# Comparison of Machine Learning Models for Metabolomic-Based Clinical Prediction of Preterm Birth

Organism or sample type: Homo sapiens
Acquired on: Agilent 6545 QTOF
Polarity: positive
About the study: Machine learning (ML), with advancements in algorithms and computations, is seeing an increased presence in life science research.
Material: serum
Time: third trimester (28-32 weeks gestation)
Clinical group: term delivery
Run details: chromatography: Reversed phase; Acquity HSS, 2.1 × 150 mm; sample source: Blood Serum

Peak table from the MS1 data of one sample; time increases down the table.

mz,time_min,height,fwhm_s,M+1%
191.030,4.20,8.3e2,4,-
197.115,4.21,3.1e3,5,-
231.098,4.21,6.3e2,6,-
59.049,4.21,6.1e2,6,-
210.170,4.21,8.6e2,6,-
407.188,4.22,2.1e3,3,15
117.091,4.22,8.5e2,6,-
294.085,4.22,8.4e2,6,-
659.361,4.22,5.9e2,6,-
123.081,4.23,3.7e3,4,10
812.458,4.23,1.3e3,14,26
148.562,4.23,1.2e3,3,-
222.149,4.23,1.1e3,3,-
610.320,4.23,1.0e3,6,42
116.550,4.23,9.0e2,6,-
301.095,4.23,8.9e2,4,-
345.082,4.23,6.4e2,7,-
498.275,4.23,6.1e2,24,-
136.562,4.23,6.8e2,6,-
364.222,4.24,1.2e3,16,-
714.402,4.24,6.8e2,17,-
654.364,4.24,6.7e2,4,-
513.303,4.24,9.4e2,4,28
380.253,4.24,6.1e2,4,-
229.104,4.25,2.5e3,12,15
217.097,4.25,2.3e3,3,13
497.272,4.25,2.2e3,23,-
727.437,4.25,1.2e3,13,-
287.145,4.25,9.1e2,5,-
668.363,4.25,8.7e2,19,-
950.518,4.25,7.2e2,18,-
635.351,4.25,2.0e3,7,44
253.141,4.25,1.1e3,4,-
166.086,4.25,8.2e2,4,-
129.091,4.25,7.9e2,4,-
361.152,4.26,2.2e3,5,15
477.230,4.26,6.3e2,3,-
258.170,4.26,6.0e2,4,-
303.156,4.26,1.3e3,3,-
555.313,4.26,8.1e2,21,-
233.125,4.26,6.0e2,4,-
203.139,4.27,1.5e3,3,-
175.073,4.27,8.2e2,3,-
889.513,4.27,5.7e2,12,-
177.052,4.27,1.2e3,5,-
372.220,4.27,7.8e2,12,-
179.155,4.27,5.7e2,4,-
169.086,4.28,2.6e3,6,-
208.095,4.29,1.8e3,3,-
207.063,4.29,1.2e3,21,-
267.178,4.29,8.7e2,5,-
109.064,4.29,5.9e2,7,-
175.034,4.29,4.1e3,8,-
186.149,4.29,3.8e3,3,13
191.068,4.29,3.7e3,4,10
227.089,4.29,3.6e3,3,9
705.393,4.29,2.2e3,13,37
297.189,4.29,1.4e3,3,24
187.097,4.29,7.2e2,6,-
738.421,4.30,1.2e3,23,-
147.031,4.30,8.1e2,38,-
212.128,4.30,6.9e2,4,-
273.130,4.30,6.8e2,3,-
231.059,4.30,6.1e2,6,-
194.116,4.30,2.1e3,3,-
552.314,4.30,1.8e3,6,-
224.127,4.30,1.1e3,6,-
723.403,4.30,8.5e2,19,-
238.180,4.31,3.6e3,4,14
922.523,4.31,3.0e3,9,45
879.501,4.31,2.8e3,12,-
135.081,4.31,8.5e2,4,-
254.175,4.31,6.6e2,4,-
358.243,4.31,6.5e2,4,-
513.268,4.31,5.9e2,9,-
737.419,4.31,3.2e3,20,-
876.489,4.31,1.2e3,24,42
574.358,4.31,1.1e3,6,36
170.096,4.31,6.7e2,4,-
313.152,4.31,5.6e2,3,-
415.252,4.32,6.5e2,3,-
123.091,4.32,5.6e2,6,-
456.249,4.32,2.0e3,4,24
125.071,4.33,1.4e3,3,-
196.050,4.34,2.4e3,3,-
176.065,4.34,1.9e3,3,-
386.204,4.34,1.3e3,4,-
165.102,4.34,1.3e3,3,-
880.503,4.34,7.1e2,13,-
214.106,4.34,1.5e3,3,-
263.149,4.34,8.6e2,3,-
420.258,4.34,8.0e2,12,-
198.047,4.34,7.5e2,3,-
211.133,4.34,5.8e2,5,-
400.220,4.35,1.5e3,15,-
779.432,4.35,7.6e2,26,-
441.738,4.35,7.0e2,9,-
430.747,4.35,6.5e2,12,-
862.496,4.36,2.8e3,11,22
114.092,4.36,2.0e3,4,-
139.076,4.36,4.1e3,5,-
781.445,4.36,2.4e3,15,38
247.142,4.36,1.5e3,3,-
838.504,4.36,6.3e2,11,-
506.277,4.37,1.1e3,14,-
583.309,4.37,9.2e2,5,-
243.133,4.37,8.1e2,3,-
248.126,4.38,2.5e3,3,11
243.120,4.38,8.6e2,11,-
825.470,4.38,6.7e2,18,-
834.470,4.38,6.5e2,15,-
816.461,4.39,1.4e3,13,45
620.340,4.39,9.7e2,16,-
721.388,4.39,9.4e2,6,37
303.141,4.39,3.4e3,7,12
764.437,4.39,2.8e3,16,34
293.084,4.39,2.1e3,3,-
419.757,4.39,1.3e3,11,-
456.260,4.39,8.5e2,2,-
161.058,4.39,8.3e2,4,-
173.108,4.39,7.8e2,4,-
150.091,4.39,6.7e2,4,-
451.214,4.40,1.2e3,3,-
239.089,4.40,3.0e3,7,15
235.071,4.41,1.5e3,3,-
377.177,4.41,1.0e3,4,-
427.754,4.41,9.3e2,11,-
497.774,4.41,9.0e2,13,-
330.226,4.41,5.6e2,7,-
521.256,4.41,6.7e2,4,-
252.067,4.42,1.6e3,3,-
230.085,4.42,1.3e3,3,-
109.101,4.42,1.1e3,5,-
183.102,4.42,2.5e3,5,13
303.167,4.42,1.2e3,13,-
380.254,4.42,1.1e3,4,-
231.090,4.42,1.0e3,3,-
169.120,4.42,9.1e2,4,-
225.074,4.43,2.3e3,6,-
69.070,4.43,1.0e3,3,-
478.309,4.44,1.7e3,10,17
663.382,4.44,1.5e3,6,-
475.290,4.44,1.5e3,14,69
666.381,4.44,7.8e2,21,-
486.783,4.44,7.3e2,11,-
746.419,4.45,1.5e3,9,56
749.382,4.45,9.8e2,3,35
347.160,4.45,9.1e2,3,-
506.779,4.45,5.7e2,15,-
283.115,4.45,9.5e2,14,-
253.153,4.45,9.0e2,4,-
193.084,4.46,2.9e3,5,13
258.131,4.46,1.5e3,7,-
892.512,4.46,1.8e3,14,-
257.099,4.46,1.7e3,6,-
476.305,4.47,4.1e3,3,-
291.168,4.47,6.1e2,3,-
285.130,4.47,1.4e3,4,-
486.281,4.47,1.2e3,12,-
987.560,4.47,8.5e2,25,55
155.107,4.47,7.7e2,8,-
212.119,4.47,7.0e2,4,-
204.100,4.47,6.8e2,5,-
222.110,4.47,6.1e2,7,-
565.189,4.48,1.2e3,4,53
893.515,4.48,7.8e2,16,36
546.216,4.48,6.9e2,4,-
460.285,4.48,6.1e2,12,-
254.175,4.48,5.9e2,4,-
483.286,4.48,9.7e2,10,-
567.317,4.48,9.5e2,4,-
609.344,4.48,8.3e2,21,-
494.276,4.48,8.3e2,12,55
286.200,4.48,6.1e2,4,-
402.268,4.48,5.9e2,3,-
407.224,4.49,2.4e3,4,16
341.216,4.49,1.8e3,3,17
179.068,4.49,1.5e3,5,-
126.091,4.49,1.3e3,3,-
331.171,4.49,7.5e2,4,-
251.088,4.49,7.4e2,6,-
505.271,4.49,6.8e2,13,63
875.505,4.50,2.0e3,16,-
174.128,4.50,3.5e3,7,-
848.487,4.50,2.1e3,22,-
240.180,4.50,1.6e3,3,-
344.194,4.50,1.5e3,5,24
254.136,4.50,1.2e3,3,-
120.081,4.50,7.6e2,3,-
328.232,4.50,7.0e2,6,-
774.450,4.50,6.5e2,16,-
190.086,4.50,6.1e2,3,-
175.074,4.51,1.6e3,3,-
258.242,4.51,8.0e2,3,-
185.128,4.51,5.6e2,3,-
156.081,4.51,3.3e3,4,-
731.408,4.51,9.4e2,14,-
561.811,4.52,1.4e3,10,58
927.528,4.52,7.9e2,15,-
530.824,4.52,1.4e3,11,29
511.287,4.52,1.2e3,19,-
849.489,4.52,8.4e2,26,-
777.449,4.52,6.5e2,26,61
186.112,4.52,5.7e2,3,-
552.806,4.53,1.5e3,12,80
541.815,4.53,1.3e3,12,33
568.790,4.53,1.2e3,4,-
101.060,4.53,8.9e2,7,-
568.539,4.53,7.8e2,4,106
583.825,4.53,6.6e2,15,-
568.815,4.53,5.7e2,8,-
230.139,4.53,1.0e3,5,-
560.805,4.53,7.6e2,9,69
191.029,4.53,7.5e2,3,-
890.501,4.53,7.0e2,21,-
229.105,4.54,4.2e3,4,10
192.100,4.54,2.2e3,3,-
514.306,4.54,1.8e3,13,23
694.379,4.54,7.8e2,9,-
495.240,4.54,6.0e2,3,-
608.340,4.55,2.2e3,21,-
153.091,4.55,1.0e3,11,-
857.487,4.55,9.8e2,10,58
491.321,4.55,8.3e2,10,-
597.850,4.55,6.9e2,13,-
549.810,4.55,6.6e2,9,70
289.159,4.55,5.8e2,4,-
166.086,4.55,1.8e3,4,-
959.555,4.55,1.4e3,21,-
260.154,4.55,9.4e2,11,-
565.282,4.55,7.9e2,3,-
985.570,4.56,2.7e3,15,59
269.099,4.56,1.3e3,3,-
531.326,4.56,8.9e2,13,-
695.388,4.56,7.5e2,16,-
210.110,4.56,3.8e3,3,-
596.289,4.56,1.5e3,4,105
170.118,4.56,1.2e3,4,-
226.144,4.56,9.4e2,3,-
386.204,4.57,4.4e3,3,17
248.126,4.57,4.1e3,3,12
224.128,4.57,1.6e3,3,-
253.141,4.57,1.5e3,5,-
294.691,4.57,1.4e3,4,-
111.080,4.57,1.1e3,6,-
249.109,4.57,8.6e2,3,-
617.847,4.57,8.2e2,10,56
364.221,4.57,8.0e2,3,-
213.073,4.57,6.3e2,4,-
313.664,4.57,9.8e2,4,39
960.557,4.57,7.4e2,23,-
421.203,4.58,6.1e2,3,-
123.081,4.58,2.0e3,6,-
586.358,4.58,1.3e3,14,32
608.842,4.58,1.0e3,12,-
125.096,4.58,7.6e2,5,-
616.341,4.58,7.2e2,21,-
295.193,4.58,5.6e2,5,-
617.345,4.59,1.3e3,12,-
196.096,4.59,1.2e3,4,-
358.209,4.60,2.5e3,4,17
217.143,4.60,1.3e3,3,-
212.072,4.60,9.7e2,3,-
283.164,4.60,6.4e2,6,-
520.331,4.60,2.2e3,3,25
586.860,4.60,8.5e2,11,-
347.167,4.61,2.4e3,7,-
199.132,4.61,2.0e3,4,-
273.130,4.61,1.2e3,7,-
237.161,4.61,8.5e2,3,-
402.235,4.61,2.2e3,4,21
481.275,4.61,1.1e3,6,-
227.088,4.61,9.1e2,6,-
239.070,4.62,2.6e3,4,13
214.063,4.62,1.0e3,3,-
143.060,4.62,7.3e2,3,-
118.051,4.62,6.4e2,4,-
150.089,4.62,3.4e3,4,-
58.065,4.62,2.5e3,4,-
174.092,4.62,1.8e3,3,-
193.078,4.62,1.2e3,4,-
138.063,4.62,1.1e3,5,-
104.044,4.63,2.2e3,4,-
211.143,4.63,2.0e3,3,-
337.211,4.63,8.9e2,5,-
245.087,4.63,8.2e2,4,-
265.104,4.63,1.4e3,7,-
605.343,4.63,6.9e2,13,-
451.250,4.64,1.3e3,4,-
221.079,4.64,8.2e2,4,-
97.065,4.65,1.3e3,9,-
641.892,4.65,9.3e2,10,98
129.091,4.65,9.2e2,10,-
476.268,4.65,5.9e2,13,-
192.102,4.66,1.6e3,3,-
139.076,4.66,1.2e3,7,-
135.081,4.66,7.1e2,7,-
234.123,4.66,7.1e2,4,-
805.450,4.66,5.9e2,15,-
679.391,4.66,5.8e2,17,-
469.277,4.67,1.2e3,6,34
137.096,4.67,8.7e2,8,-
842.476,4.67,6.1e2,16,67
199.027,4.67,6.1e2,3,-
385.242,4.67,1.3e3,3,20
205.045,4.67,1.3e3,3,-
307.099,4.67,8.7e2,3,-
183.063,4.68,2.9e3,3,10
663.874,4.68,1.4e3,13,90
673.381,4.68,9.0e2,15,-
400.219,4.68,6.5e2,4,-
609.308,4.68,6.5e2,4,-
888.516,4.68,5.7e2,24,-
120.531,4.68,5.7e2,3,-
286.237,4.68,2.2e3,3,16
233.115,4.68,1.5e3,3,-
652.883,4.68,8.4e2,14,47
623.355,4.68,6.1e2,27,-
672.376,4.68,5.7e2,11,-
372.258,4.69,1.0e3,5,-
225.110,4.69,2.7e3,7,12
729.417,4.69,5.9e2,11,-
291.080,4.69,5.7e2,4,-
699.441,4.70,2.3e3,10,35
217.144,4.70,2.2e3,3,-
261.157,4.70,1.8e3,3,18
283.151,4.70,1.4e3,7,-
350.225,4.70,1.4e3,13,44
127.074,4.70,8.3e2,18,-
671.875,4.70,7.9e2,14,-
531.802,4.70,7.4e2,12,62
670.882,4.70,6.9e2,16,-
193.083,4.70,6.2e2,3,-
143.036,4.70,5.6e2,4,-
229.107,4.71,3.5e3,3,12
471.196,4.71,2.7e3,4,21
719.408,4.71,1.8e3,19,76
169.086,4.71,1.8e3,4,-
672.879,4.71,1.3e3,14,38
163.550,4.71,1.2e3,3,-
289.102,4.71,8.8e2,3,-
250.144,4.71,6.2e2,3,-
239.177,4.71,5.8e2,4,-
143.118,4.71,1.2e3,3,-
697.425,4.71,7.4e2,15,-
189.052,4.71,6.4e2,4,-
397.159,4.72,1.3e3,7,-
364.222,4.72,6.7e2,4,-
708.918,4.72,6.2e2,10,-
238.180,4.72,1.9e3,3,-
728.413,4.72,1.6e3,10,67
283.115,4.72,1.1e3,6,-
564.356,4.72,1.1e3,4,50
223.110,4.72,1.1e3,3,-
782.944,4.72,8.4e2,12,93
734.422,4.72,6.7e2,17,-
615.346,4.72,6.4e2,23,-
784.950,4.72,6.1e2,12,-
716.411,4.72,5.7e2,15,73
103.054,4.73,2.4e3,3,-
774.943,4.73,1.3e3,11,113
211.131,4.73,1.2e3,5,-
727.410,4.73,1.1e3,10,66
357.118,4.73,6.5e2,3,-
805.961,4.73,6.3e2,12,122
916.518,4.73,6.1e2,13,-
783.947,4.73,1.5e3,10,85
622.355,4.73,9.0e2,22,-
587.336,4.73,8.7e2,13,62
265.121,4.73,8.4e2,2,-
369.198,4.73,6.2e2,13,-
679.886,4.73,6.0e2,13,94
172.133,4.74,9.6e2,5,-
657.841,4.74,8.8e2,5,59
733.424,4.74,8.5e2,25,-
726.415,4.74,6.7e2,14,80
840.485,4.74,6.7e2,13,-
216.100,4.75,9.9e2,3,-
279.097,4.75,9.3e2,3,-
810.507,4.75,8.6e2,10,-
775.946,4.75,7.9e2,12,-
301.161,4.75,6.4e2,10,-
281.100,4.75,5.7e2,11,-
677.398,4.76,3.9e3,10,37
642.870,4.76,7.8e2,12,-
289.161,4.76,7.3e2,8,-
657.588,4.76,6.7e2,4,107
168.138,4.76,2.7e3,3,-
592.345,4.76,1.5e3,5,41
251.125,4.77,3.9e3,10,14
830.477,4.77,1.8e3,14,-
414.235,4.77,1.2e3,20,-
323.094,4.77,6.3e2,3,-
791.457,4.77,5.9e2,18,-
837.986,4.77,5.8e2,18,-
253.140,4.77,2.5e3,6,13
218.115,4.77,1.5e3,3,-
329.156,4.77,9.3e2,6,-
838.977,4.77,7.0e2,10,-
576.349,4.78,6.0e2,14,-
